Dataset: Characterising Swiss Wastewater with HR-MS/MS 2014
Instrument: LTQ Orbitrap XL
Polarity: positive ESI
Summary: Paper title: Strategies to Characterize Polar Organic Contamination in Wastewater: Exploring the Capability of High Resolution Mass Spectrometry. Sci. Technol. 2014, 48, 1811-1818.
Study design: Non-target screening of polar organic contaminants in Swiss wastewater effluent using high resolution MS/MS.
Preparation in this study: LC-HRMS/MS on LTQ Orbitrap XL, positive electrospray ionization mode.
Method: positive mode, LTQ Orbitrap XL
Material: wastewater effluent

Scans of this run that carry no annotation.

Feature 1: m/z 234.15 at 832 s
m/z        rel. int.
---------------------
145.96     27
147.96     39
160.00     28
175.14     22
175.93     14
181.11     19
188.04     29
206.15     41
216.11     13
216.95     100

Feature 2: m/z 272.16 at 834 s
m/z        rel. int.
---------------------
85.88      77
97.95      23
119.00     24
166.02     100
178.98     98
187.06     71
199.01     65
230.17     39
254.06     27
255.01     20

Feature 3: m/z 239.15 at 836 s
m/z        rel. int.
---------------------
71.81      10
91.02      26
118.90     17
164.97     17
170.97     20
182.02     100
183.13     16
195.07     48
207.02     38
221.05     35

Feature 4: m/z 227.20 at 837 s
m/z        rel. int.
---------------------
90.93      8
158.80     100
170.90     9
183.91     2
185.15     4
191.12     7
194.93     11
196.90     3
198.90     2
208.93     21

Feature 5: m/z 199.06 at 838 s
m/z        rel. int.
---------------------
71.91      25
125.00     23
125.90     100
127.93     8
140.90     11
154.95     10
163.14     12
166.79     47
171.12     15
181.07     19

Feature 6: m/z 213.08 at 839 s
m/z        rel. int.
---------------------
71.88      82
77.97      66
88.07      30
124.87     34
135.04     28
140.97     70
171.03     77
177.15     30
180.87     99
195.00     100

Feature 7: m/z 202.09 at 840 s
m/z        rel. int.
---------------------
101.91     4
124.05     13
131.85     9
137.96     3
145.89     100
169.95     24
172.15     7
174.05     8
184.11     9
184.99     9

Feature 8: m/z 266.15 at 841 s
m/z        rel. int.
---------------------
116.00     28
135.95     58
171.05     46
182.99     31
195.02     67
226.17     31
236.01     29
250.04     67
251.12     100
252.90     19

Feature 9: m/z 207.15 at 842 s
m/z        rel. int.
---------------------
71.90      27
88.87      34
90.90      11
121.16     8
132.98     83
144.89     40
150.94     100
164.87     13
174.91     36
189.09     23

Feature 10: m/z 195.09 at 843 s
m/z        rel. int.
---------------------
82.84      15
89.03      8
95.02      8
126.89     5
133.01     11
135.01     6
137.99     100
148.81     6
162.91     32
176.89     45

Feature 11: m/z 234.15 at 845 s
m/z        rel. int.
---------------------
145.90     19
147.92     49
160.05     20
162.97     40
176.07     24
181.09     38
188.08     33
198.20     45
205.95     34
217.01     100

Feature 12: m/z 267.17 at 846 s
m/z        rel. int.
---------------------
98.88      34
154.85     50
182.01     14
210.96     94
220.96     14
222.70     11
225.02     12
235.04     35
236.98     15
249.02     100

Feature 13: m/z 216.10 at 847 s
m/z        rel. int.
---------------------
132.98     11
152.22     6
159.88     5
171.16     8
173.01     6
173.97     100
180.88     6
183.92     13
197.98     19
198.99     38

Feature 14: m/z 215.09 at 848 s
m/z        rel. int.
---------------------
106.01     35
107.03     17
130.95     16
151.06     76
158.96     19
168.99     17
170.83     100
182.92     72
186.96     47
196.95     91

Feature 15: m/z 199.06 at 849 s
m/z        rel. int.
---------------------
71.95      26
108.85     11
124.99     23
125.85     100
135.06     13
143.02     10
154.91     9
166.77     58
170.98     11
180.98     18

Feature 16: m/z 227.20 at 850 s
m/z        rel. int.
---------------------
90.79      12
100.11     4
158.82     100
171.01     5
180.98     6
182.86     3
184.03     3
191.06     5
194.97     13
209.08     21

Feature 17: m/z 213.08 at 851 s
m/z        rel. int.
---------------------
71.92      65
72.93      28
77.92      56
82.91      27
87.99      53
140.93     100
171.03     32
177.06     27
180.92     97
195.05     55

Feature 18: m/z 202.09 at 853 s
m/z        rel. int.
---------------------
71.77      2
95.91      2
124.00     9
131.91     9
145.88     100
165.98     2
169.99     25
174.02     7
184.07     8
185.03     22

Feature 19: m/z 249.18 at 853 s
m/z        rel. int.
---------------------
159.87     10
160.88     66
175.95     100
181.97     28
189.14     13
193.02     52
202.97     48
216.87     43
231.13     26
233.24     12

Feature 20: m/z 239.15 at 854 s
m/z        rel. int.
---------------------
77.95      10
90.98      47
171.03     15
181.94     100
183.02     13
192.97     10
195.03     56
196.90     11
206.92     20
221.10     49

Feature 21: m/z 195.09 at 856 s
m/z        rel. int.
---------------------
83.03      5
89.01      4
96.75      4
133.00     5
135.99     4
137.92     100
149.05     6
152.91     4
162.76     54
176.90     30

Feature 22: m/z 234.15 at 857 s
m/z        rel. int.
---------------------
146.10     53
148.03     100
160.05     42
163.08     38
175.12     73
176.00     25
188.06     25
206.09     58
216.06     23
216.85     88

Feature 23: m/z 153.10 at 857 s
m/z        rel. int.
---------------------
82.89      6
83.85      10
92.83      2
110.90     10
120.92     100
125.08     2
135.05     12
136.21     5
139.11     4
140.00     2

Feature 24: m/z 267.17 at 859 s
m/z        rel. int.
---------------------
98.82      39
153.81     1
154.85     45
209.98     1
210.90     100
249.00     3

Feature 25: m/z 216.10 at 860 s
m/z        rel. int.
---------------------
103.94     5
152.06     7
171.05     9
173.06     10
173.92     100
181.10     6
184.04     8
185.71     3
197.96     13
198.96     18

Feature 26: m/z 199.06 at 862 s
m/z        rel. int.
---------------------
71.89      26
84.95      7
108.95     12
124.90     30
125.93     100
138.98     8
141.01     9
163.12     8
166.84     54
181.03     33

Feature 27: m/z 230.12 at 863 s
m/z        rel. int.
---------------------
103.04     3
161.85     4
173.95     100
186.12     2
188.05     10
197.83     20
202.14     6
212.17     13
212.96     8
217.12     2

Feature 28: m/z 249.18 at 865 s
m/z        rel. int.
---------------------
117.98     28
159.91     17
161.10     100
175.02     15
175.99     99
192.99     23
202.88     27
216.88     52
231.18     30
233.14     18

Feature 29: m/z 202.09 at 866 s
m/z        rel. int.
---------------------
123.94     6
132.07     12
145.03     2
145.82     100
160.11     4
166.02     5
169.93     35
174.06     10
183.99     4
184.94     9

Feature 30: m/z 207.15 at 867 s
m/z        rel. int.
---------------------
71.85      26
89.00      41
90.86      9
132.92     50
145.02     27
150.91     100
165.13     17
175.00     32
178.80     6
188.94     22

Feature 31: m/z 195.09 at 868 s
m/z        rel. int.
---------------------
88.96      11
124.99     5
132.98     10
134.89     9
136.06     7
137.93     100
162.82     68
164.67     4
167.12     6
177.00     34

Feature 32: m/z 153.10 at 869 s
m/z        rel. int.
---------------------
82.96      32
83.95      18
91.03      7
94.93      11
110.93     10
120.41     10
120.94     100
124.76     12
134.95     7
137.78     7

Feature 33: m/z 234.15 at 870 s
m/z        rel. int.
---------------------
119.99     18
146.01     40
147.99     69
160.09     18
175.06     26
175.96     19
188.01     33
206.12     37
216.07     19
216.97     100

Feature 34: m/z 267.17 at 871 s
m/z        rel. int.
---------------------
98.84      36
154.79     46
210.30     2
210.91     100

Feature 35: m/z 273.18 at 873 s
m/z        rel. int.
---------------------
90.90      13
120.01     6
188.15     12
199.16     10
200.02     10
204.89     31
214.97     6
240.71     6
241.22     6
255.09     100

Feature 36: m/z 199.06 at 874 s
m/z        rel. int.
---------------------
71.89      36
97.04      13
124.85     30
125.91     100
127.92     10
134.89     14
156.11     8
157.17     8
166.83     69
181.03     21

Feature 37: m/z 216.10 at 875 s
m/z        rel. int.
---------------------
109.95     7
133.06     7
138.12     3
170.95     8
173.07     18
173.89     100
181.02     3
187.96     4
198.02     7
199.01     21

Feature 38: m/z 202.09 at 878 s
m/z        rel. int.
---------------------
101.95     4
124.05     14
131.97     6
137.88     2
141.91     2
145.97     100
169.89     33
174.07     13
184.13     9
185.04     17

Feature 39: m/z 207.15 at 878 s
m/z        rel. int.
---------------------
71.97      14
88.91      37
90.94      7
132.96     36
145.01     27
150.91     100
165.10     12
174.83     19
179.11     4
188.85     18

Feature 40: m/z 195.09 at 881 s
m/z        rel. int.
---------------------
107.10     6
133.00     9
135.03     10
137.01     4
137.96     100
148.94     7
162.84     67
166.95     5
176.89     41
177.79     6

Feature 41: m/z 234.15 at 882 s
m/z        rel. int.
---------------------
146.06     21
147.91     43
160.05     20
175.16     7
176.11     23
188.05     14
191.95     6
206.01     30
216.07     17
217.05     100

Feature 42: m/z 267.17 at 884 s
m/z        rel. int.
---------------------
98.79      36
154.84     45
210.15     1
210.94     100
249.05     2

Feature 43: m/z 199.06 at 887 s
m/z        rel. int.
---------------------
71.88      48
84.91      17
96.97      13
108.87     15
124.88     54
125.96     100
138.97     12
155.00     16
166.97     86
180.90     29

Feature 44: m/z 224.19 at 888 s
m/z        rel. int.
---------------------
142.06     12
163.02     10
167.31     8
170.03     100
184.10     49
193.95     12
198.00     11
207.96     8
208.84     10
211.05     14

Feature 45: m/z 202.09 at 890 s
m/z        rel. int.
---------------------
101.97     3
124.15     10
132.01     3
138.02     3
145.95     100
159.87     2
169.95     15
174.20     6
184.02     14
184.95     15

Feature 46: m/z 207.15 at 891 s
m/z        rel. int.
---------------------
71.84      21
88.93      43
132.88     93
144.89     37
150.95     100
160.87     10
165.02     15
174.93     29
179.12     13
188.90     20

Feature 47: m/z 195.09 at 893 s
m/z        rel. int.
---------------------
88.89      5
132.96     4
135.26     3
135.97     5
137.90     100
153.06     3
162.92     45
166.00     5
177.04     33
177.95     3

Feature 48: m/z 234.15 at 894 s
m/z        rel. int.
---------------------
146.20     24
147.90     68
159.91     20
175.10     33
175.97     21
177.03     10
188.18     16
206.07     24
216.13     27
217.06     100

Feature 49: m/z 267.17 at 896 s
m/z        rel. int.
---------------------
98.87      44
154.96     49
181.97     18
195.27     8
208.94     17
210.95     100
231.11     17
234.89     23
239.06     8
249.04     48

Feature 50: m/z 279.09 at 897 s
m/z        rel. int.
---------------------
132.81     1
148.80     49
200.95     42
203.95     2
204.74     100
219.08     2
222.79     4
232.97     2
246.95     34
261.06     6

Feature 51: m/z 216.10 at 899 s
m/z        rel. int.
---------------------
137.97     3
145.13     4
156.79     8
171.06     4
173.04     7
173.99     100
180.87     4
183.98     16
197.87     16
198.97     22

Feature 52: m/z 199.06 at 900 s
m/z        rel. int.
---------------------
71.89      41
84.92      18
112.94     18
125.01     33
126.01     100
134.98     20
140.91     20
154.76     32
166.88     67
180.95     17

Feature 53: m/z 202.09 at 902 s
m/z        rel. int.
---------------------
96.25      7
101.82     7
124.02     13
131.92     5
145.89     100
159.83     3
170.00     37
173.96     6
184.08     8
184.83     22

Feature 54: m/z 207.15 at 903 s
m/z        rel. int.
---------------------
71.98      23
88.91      38
90.87      9
129.08     6
132.95     47
145.04     30
150.93     100
164.96     22
174.94     22
188.92     10

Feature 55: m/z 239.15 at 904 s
m/z        rel. int.
---------------------
78.11      9
90.97      22
105.01     34
119.12     10
133.01     16
181.95     100
195.02     69
202.97     15
206.94     43
221.00     37

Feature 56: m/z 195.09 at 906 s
m/z        rel. int.
---------------------
125.01     4
132.88     8
135.05     4
136.05     5
137.87     100
152.96     8
162.89     52
166.79     3
177.09     42
177.86     4

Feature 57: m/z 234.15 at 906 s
m/z        rel. int.
---------------------
99.06      9
145.99     20
147.97     46
160.10     36
175.07     15
176.03     31
188.11     11
205.96     51
216.00     13
217.00     100

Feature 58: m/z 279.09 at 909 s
m/z        rel. int.
---------------------
148.91     81
172.85     3
177.14     3
185.95     4
200.85     95
204.28     9
204.81     100
223.07     5
246.93     53
261.12     8

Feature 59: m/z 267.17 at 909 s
m/z        rel. int.
---------------------
98.83      30
119.04     15
154.97     44
185.11     15
211.06     100
225.15     23
234.91     53
237.05     17
239.16     18
249.02     84

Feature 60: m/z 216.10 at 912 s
m/z        rel. int.
---------------------
156.90     5
171.05     12
173.03     11
173.92     100
180.93     7
184.05     5
185.76     6
197.64     6
198.15     13
198.91     33
